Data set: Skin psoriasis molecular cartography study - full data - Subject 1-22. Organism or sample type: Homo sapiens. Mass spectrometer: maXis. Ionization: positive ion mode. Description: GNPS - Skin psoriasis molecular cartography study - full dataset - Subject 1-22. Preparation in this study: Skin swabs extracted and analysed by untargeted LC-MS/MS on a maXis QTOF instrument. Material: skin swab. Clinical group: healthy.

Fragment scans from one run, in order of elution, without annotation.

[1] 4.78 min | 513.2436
89.063 4
113.057 3
124.078 5
131.071 2
133.090 11
163.077 3
175.090 3
177.111 10
203.124 4
221.140 3
233.151 2
257.058 4
265.167 4
368.161 3
375.188 3
396.143 2
415.080 2
425.168 4
441.090 2
462.280 2
462.679 4
472.928 2
480.266 3
498.213 3
513.245 100

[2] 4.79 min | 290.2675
111.081 16
165.085 14
165.113 11
189.021 7
201.176 9
231.030 10
242.240 10
251.160 16
254.246 11
288.185 8
288.282 7
288.297 9
290.272 100

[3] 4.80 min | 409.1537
101.063 69
181.055 75
248.162 50
267.149 55
291.227 38
332.993 100
364.160 55
404.906 43

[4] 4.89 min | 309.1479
107.052 25
161.056 10
162.073 12
169.130 17
178.075 23
187.071 16
234.065 14
235.074 21
248.083 11
249.137 19
277.134 8
291.205 5
309.144 100

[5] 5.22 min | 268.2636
123.113 6
136.061 7
189.119 11
190.980 8
211.059 2
211.091 5
227.105 4
238.256 10
239.264 5
250.255 5
268.266 100

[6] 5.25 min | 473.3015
119.088 21
120.094 26
157.123 27
159.106 18
206.041 15
233.075 15
268.266 100
269.270 33
279.023 11
293.234 16
335.305 21
360.242 13
449.111 14
471.377 19

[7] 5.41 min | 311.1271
142.937 49
173.106 73
183.045 49
193.157 100
210.098 54
265.189 69
302.974 50
308.907 47

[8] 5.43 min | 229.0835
97.099 3
105.034 17
151.042 6
181.953 6
186.856 3
211.204 6
227.174 8
227.219 5
229.086 100

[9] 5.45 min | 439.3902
120.098 15
245.118 4
320.293 100
321.299 38
338.297 8
341.118 12
351.102 6
374.012 5
385.274 9
397.152 7
405.270 4
425.314 7
437.138 8
437.204 8
437.355 7
439.387 84

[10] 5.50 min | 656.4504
115.077 10
117.091 16
132.101 5
133.084 11
175.096 7
177.116 5
187.017 7
241.073 6
242.899 8
247.168 15
249.146 6
252.273 18
264.267 9
282.279 100
283.169 8
283.280 32
299.253 5
300.293 83
301.294 26
302.190 6
331.265 6
341.250 4
347.174 6
379.149 7
381.253 6
613.058 7
618.291 5
653.427 5

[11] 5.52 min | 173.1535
103.076 30
111.116 14
117.081 10
130.058 11
149.933 17
167.950 24
173.155 100

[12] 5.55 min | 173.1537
89.063 33
103.078 37
131.104 15
143.997 11
149.936 8
173.152 100

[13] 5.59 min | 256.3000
240.268 1
256.301 100

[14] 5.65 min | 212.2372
84.960 19
95.082 11
97.102 11
162.002 6
165.000 19
212.234 100

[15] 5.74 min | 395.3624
143.102 4
167.070 4
180.173 4
181.160 4
193.123 6
197.202 37
198.154 2
198.185 10
208.972 4
211.017 3
264.272 3
279.264 5
290.967 3
294.199 4
307.263 3
320.297 3
337.019 3
344.144 3
352.162 2
357.126 3
377.252 5
377.360 16
378.355 7
393.400 5
395.358 100

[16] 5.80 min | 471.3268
118.093 9
261.157 7
265.149 6
300.152 6
317.212 5
325.154 8
335.206 7
369.134 4
399.195 6
405.150 8
410.138 6
423.196 5
426.161 6
430.197 5
432.189 4
435.287 7
437.340 8
451.343 7
455.343 7
469.241 5
469.272 4
469.383 5
471.327 100

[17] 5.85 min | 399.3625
296.296 100
297.301 19
298.300 5
399.357 33

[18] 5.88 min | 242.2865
109.104 8
125.133 4
207.138 11
225.186 12
227.199 18
242.285 100

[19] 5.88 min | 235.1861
86.097 26
212.002 3
217.165 4
235.182 100

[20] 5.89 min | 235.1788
86.098 20
235.182 100

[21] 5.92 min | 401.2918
104.071 8
115.956 6
151.099 6
194.988 8
199.143 6
215.173 5
233.025 5
233.109 6
239.246 4
252.094 5
254.117 5
296.298 10
297.302 5
330.902 5
341.007 3
344.167 6
373.168 9
381.358 5
399.176 4
399.284 12
399.344 11
399.772 1
401.288 100

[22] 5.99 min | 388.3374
114.091 1
132.102 10
150.112 1
283.263 25
284.265 4
388.342 100

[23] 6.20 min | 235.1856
86.099 13
107.093 3
192.956 3
194.983 1
235.182 100

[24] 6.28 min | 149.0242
93.035 10
149.023 100

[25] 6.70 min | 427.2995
89.059 9
104.043 8
133.090 28
151.098 50
169.051 5
202.046 6
285.280 7
324.327 19
326.246 7
347.316 100
348.322 5
365.191 5
409.330 6
425.220 16
427.301 75

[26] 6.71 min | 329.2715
81.070 15
95.084 38
115.111 13
121.099 24
122.106 16
129.017 18
135.119 13
137.129 5
149.128 16
213.070 13
217.030 14
219.210 24
220.212 13
237.222 100
256.243 16
268.277 12
286.163 15
289.010 16
310.300 12
311.257 30
312.272 11

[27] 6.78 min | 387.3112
95.087 20
97.107 13
109.102 14
131.091 3
133.085 9
141.165 3
165.169 10
166.998 11
177.110 12
239.206 6
239.238 41
245.784 4
313.291 10
385.434 3
387.314 100

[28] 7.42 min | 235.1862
86.099 100
87.101 53
190.070 25

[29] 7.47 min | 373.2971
81.068 10
86.098 11
95.088 10
99.080 4
103.077 13
127.114 13
138.135 7
155.142 12
155.180 6
201.148 100
202.149 7
214.172 6
229.180 83
230.185 22
329.287 6
355.282 71
356.284 17
357.283 7
371.399 7

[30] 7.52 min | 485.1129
121.109 14
133.103 10
137.134 10
151.071 15
151.143 10
163.146 12
175.094 17
177.088 11
181.079 20
191.180 14
203.131 14
224.168 12
231.120 23
239.229 12
255.119 10
267.117 14
275.199 10
285.300 16
301.072 9
313.278 16
361.028 13
382.332 14
393.147 14
425.343 11
426.337 16
453.268 11
463.121 10
485.118 100

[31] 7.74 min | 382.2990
109.100 9
193.113 3
230.174 6
271.237 5
338.319 6
363.300 4
378.806 4
380.260 3
382.299 100

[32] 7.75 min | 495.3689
111.044 12
159.117 10
177.092 10
183.100 10
223.145 6
231.134 12
239.127 15
240.280 4
292.161 11
312.301 7
313.744 4
381.277 7
381.323 12
439.253 6
477.376 7
493.331 6
493.389 11
495.370 100

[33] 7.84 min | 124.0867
124.019 5
124.035 11
124.088 100

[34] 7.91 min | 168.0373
124.084 12
151.008 56
152.008 12
166.100 18
168.037 100

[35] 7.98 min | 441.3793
111.082 5
151.139 5
173.139 5
177.171 6
179.140 5
189.165 4
215.179 5
217.190 4
219.218 5
229.202 3
233.186 3
239.181 3
263.196 2
269.224 3
279.227 3
298.781 3
299.241 2
309.281 3
338.296 2
381.199 4
381.342 3
399.244 5
400.354 3
424.369 3
426.335 3
439.326 5
439.373 8
441.373 100

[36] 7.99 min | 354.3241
95.017 11
97.047 5
111.118 8
117.070 4
141.109 4
233.140 4
313.295 15
331.304 100
332.307 29
333.305 8
334.307 5
349.319 6
354.320 94

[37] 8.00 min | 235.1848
86.097 12
87.058 2
194.944 1
217.108 2
235.182 100

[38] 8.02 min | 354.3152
95.016 14
99.065 11
117.071 7
131.089 5
147.082 6
260.089 4
313.295 18
331.302 85
332.313 15
333.300 10
349.316 8
350.317 4
354.320 100

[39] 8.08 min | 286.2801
85.105 14
89.059 18
90.116 4
97.068 16
100.118 12
101.059 16
103.073 11
107.083 10
123.123 13
149.120 14
153.125 11
157.127 14
163.147 13
167.141 8
187.166 7
205.183 11
215.202 6
216.207 10
229.218 17
237.205 7
242.982 15
247.239 4
248.248 10
261.891 12
284.331 19
286.280 100

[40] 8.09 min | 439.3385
107.085 7
137.135 8
157.074 4
163.150 4
168.034 4
173.092 4
174.142 5
184.131 7
189.158 5
192.186 8
194.092 5
197.123 4
203.176 4
221.150 4
249.149 5
279.227 5
282.279 5
287.241 4
297.127 4
297.252 4
302.223 5
338.297 11
378.185 4
421.391 5
423.355 4
437.257 4
437.335 11
439.339 100

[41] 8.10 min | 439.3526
108.090 8
111.115 9
123.120 9
131.086 8
135.121 7
139.117 12
151.097 9
153.069 8
159.115 9
161.130 16
163.146 6
203.174 13
206.888 8
217.192 8
247.208 9
261.189 6
293.140 15
293.172 7
299.114 6
315.269 12
324.230 9
344.169 6
347.133 8
351.209 7
365.320 7
414.177 9
437.322 24
439.353 100

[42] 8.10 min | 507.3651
115.074 4
180.117 3
245.228 5
251.115 2
263.246 6
265.111 3
311.298 3
313.276 8
313.962 3
314.823 2
348.181 3
370.178 3
439.367 2
492.476 3
493.348 3
505.264 3
505.350 2
505.384 4
507.368 100

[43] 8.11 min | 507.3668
89.008 4
89.062 4
133.089 4
133.101 5
185.103 2
193.129 5
196.102 3
200.115 4
221.137 4
228.133 4
232.133 4
233.183 3
275.191 2
309.157 2
403.326 2
406.330 2
437.332 1
447.235 2
463.248 2
464.371 4
479.220 3
487.405 3
491.378 2
492.253 3
504.366 2
505.320 2
505.379 4
507.367 100

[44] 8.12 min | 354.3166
99.063 4
112.066 4
117.071 5
135.082 4
141.118 6
145.106 4
149.104 5
157.124 5
182.194 4
241.079 6
245.235 3
302.222 4
311.227 6
313.149 5
313.291 15
329.290 4
331.303 84
332.308 17
349.310 14
354.317 100

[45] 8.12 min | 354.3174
77.006 7
95.016 5
99.063 5
113.081 5
117.074 10
131.088 12
147.084 4
167.175 5
183.164 6
187.155 6
215.186 5
223.101 4
261.213 4
295.285 5
296.285 6
301.255 4
313.290 17
314.296 8
329.299 5
331.304 89
332.306 23
349.316 11
354.319 100

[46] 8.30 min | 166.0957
84.044 15
107.058 10
121.087 15
166.097 100

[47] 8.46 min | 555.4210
126.023 2
127.042 2
128.083 2
135.124 2
196.078 2
221.194 2
225.259 3
228.190 2
263.237 2
275.125 2
277.212 2
297.296 2
301.165 2
314.268 2
349.291 2
355.232 2
365.195 1
413.295 2
523.397 2
535.523 2
539.479 2
552.470 2
552.643 2
553.252 3
553.416 3
553.478 3
553.512 2
555.422 100

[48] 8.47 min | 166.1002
97.074 4
121.088 7
124.088 29
166.097 100

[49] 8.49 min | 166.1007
97.103 9
124.087 22
125.078 19
126.086 10
150.055 7
151.013 7
166.099 100

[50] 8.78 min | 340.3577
107.088 14
127.155 9
135.115 8
166.096 9
169.202 13
183.208 11
186.184 17
211.248 20
265.139 9
281.175 11
281.335 11
325.252 17
338.162 10
340.361 100

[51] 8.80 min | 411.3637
123.111 8
151.056 9
157.106 8
171.127 5
191.176 7
210.086 4
223.098 9
227.176 6
243.229 8
245.117 5
245.220 5
247.085 4
253.024 3
253.859 3
260.113 6
265.175 7
276.104 6
289.211 7
293.167 4
409.215 6
411.364 100
